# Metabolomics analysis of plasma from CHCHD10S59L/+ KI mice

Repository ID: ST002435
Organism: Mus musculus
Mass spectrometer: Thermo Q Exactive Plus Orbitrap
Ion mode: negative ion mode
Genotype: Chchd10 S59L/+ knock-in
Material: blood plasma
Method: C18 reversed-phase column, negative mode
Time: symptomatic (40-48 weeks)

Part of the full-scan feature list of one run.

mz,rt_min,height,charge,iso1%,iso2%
244.119,8.88,3.4e5,-,-,-
456.201,8.88,9.2e5,-,-,-
275.008,8.88,2.0e5,-,-,-
474.212,8.88,2.0e5,-,-,-
318.005,8.89,8.8e5,-,-,-
211.037,8.89,6.0e5,1,12,-
207.066,8.89,5.6e5,1,14,-
385.118,8.89,3.4e5,-,-,-
264.055,8.89,2.1e5,-,-,-
392.139,8.89,1.9e5,-,-,-
325.022,8.90,4.9e5,-,-,-
331.039,8.90,4.4e5,1,12,-
304.025,8.90,3.7e5,1,16,-
109.065,8.90,3.6e5,-,-,-
290.010,8.90,2.7e5,-,-,-
404.193,8.90,1.9e5,1,23,-
334.982,8.90,1.8e5,-,-,-
129.091,8.90,5.0e5,-,-,-
393.010,8.90,1.8e5,-,-,-
413.118,8.91,3.2e5,-,-,-
196.067,8.91,1.1e6,-,-,-
391.136,8.91,8.9e5,-,-,-
400.083,8.91,3.1e5,1,21,-
407.100,8.91,2.8e5,-,-,-
381.107,8.91,2.6e5,1,34,-
231.040,8.91,1.9e5,-,-,-
294.989,8.92,2.3e5,-,-,-
256.119,8.92,1.8e5,-,-,-
368.170,8.92,3.0e5,1,24,-
385.992,8.92,2.3e5,1,27,-
253.023,8.92,2.7e5,-,-,-
230.056,8.93,2.9e5,-,-,-
308.073,8.93,2.5e5,-,-,-
243.124,8.93,2.3e5,-,-,-
390.152,8.93,2.1e5,-,-,-
128.107,8.93,2.1e5,-,-,-
302.056,8.93,2.1e5,-,-,-
118.926,8.93,3.7e5,-,-,-
112.084,8.93,2.3e5,-,-,-
162.092,8.94,2.3e5,-,-,-
201.076,8.94,1.9e5,-,-,-
74.023,8.94,2.0e5,-,-,-
342.058,8.96,2.0e5,-,-,-
261.135,8.96,1.8e5,-,-,-
349.178,8.97,1.9e5,-,-,-
229.108,8.98,8.1e5,1,12,-
184.097,8.98,8.6e5,1,10,-
118.926,8.98,3.1e5,-,-,-
199.097,8.98,2.8e5,-,-,-
313.152,8.98,1.9e5,-,-,-
217.108,8.99,6.4e5,-,-,-
326.123,8.99,3.8e5,-,-,-
250.083,9.00,2.0e5,-,-,-
225.074,9.01,2.4e5,-,-,-
270.096,9.01,2.3e5,-,-,-
228.124,9.01,1.9e5,-,-,-
118.926,9.03,2.9e5,-,-,-
294.096,9.03,2.6e5,-,-,-
257.005,9.03,1.9e5,-,-,-
250.988,9.03,7.0e5,1,11,-
249.958,9.03,4.4e5,1,12,-
220.955,9.04,1.0e6,-,-,-
115.075,9.04,3.9e5,-,-,-
318.975,9.04,2.5e5,-,-,-
451.293,9.06,2.2e5,1,24,-
257.093,9.06,3.6e5,1,25,-
304.188,9.07,2.5e5,1,13,-
255.088,9.08,1.8e5,-,-,-
190.050,9.08,6.4e5,1,11,-
101.060,9.08,2.6e5,-,-,-
174.055,9.09,7.6e5,-,-,-
240.028,9.09,2.9e5,-,-,-
265.031,9.09,2.6e5,-,-,-
282.146,9.09,4.2e5,1,18,-
445.078,9.09,3.5e5,1,25,-
218.046,9.09,3.2e5,1,13,-
519.356,9.09,2.0e5,1,27,-
259.014,9.10,3.9e5,1,12,-
275.104,9.10,3.1e5,1,15,-
151.039,9.11,9.5e5,1,10,-
127.075,9.11,7.6e5,1,9,-
194.045,9.12,2.5e5,-,-,-
239.054,9.12,2.1e5,-,-,-
383.219,9.12,4.3e5,1,23,-
281.115,9.12,4.0e5,1,17,-
373.190,9.12,2.1e5,1,18,-
469.165,9.13,1.8e5,1,28,-
242.140,9.13,5.4e5,1,15,-
159.102,9.14,3.3e5,-,-,-
231.124,9.14,1.8e5,-,-,-
145.086,9.14,2.3e5,-,-,-
218.082,9.14,7.6e5,1,14,-
230.140,9.14,2.1e5,-,-,-
241.119,9.15,3.1e5,1,13,-
273.008,9.16,2.4e5,-,-,-
369.117,9.16,2.0e5,-,-,-
347.136,9.17,9.3e5,1,20,5
419.170,9.17,2.7e5,1,22,33
198.113,9.17,8.5e5,1,11,-
457.165,9.18,1.9e5,-,-,-
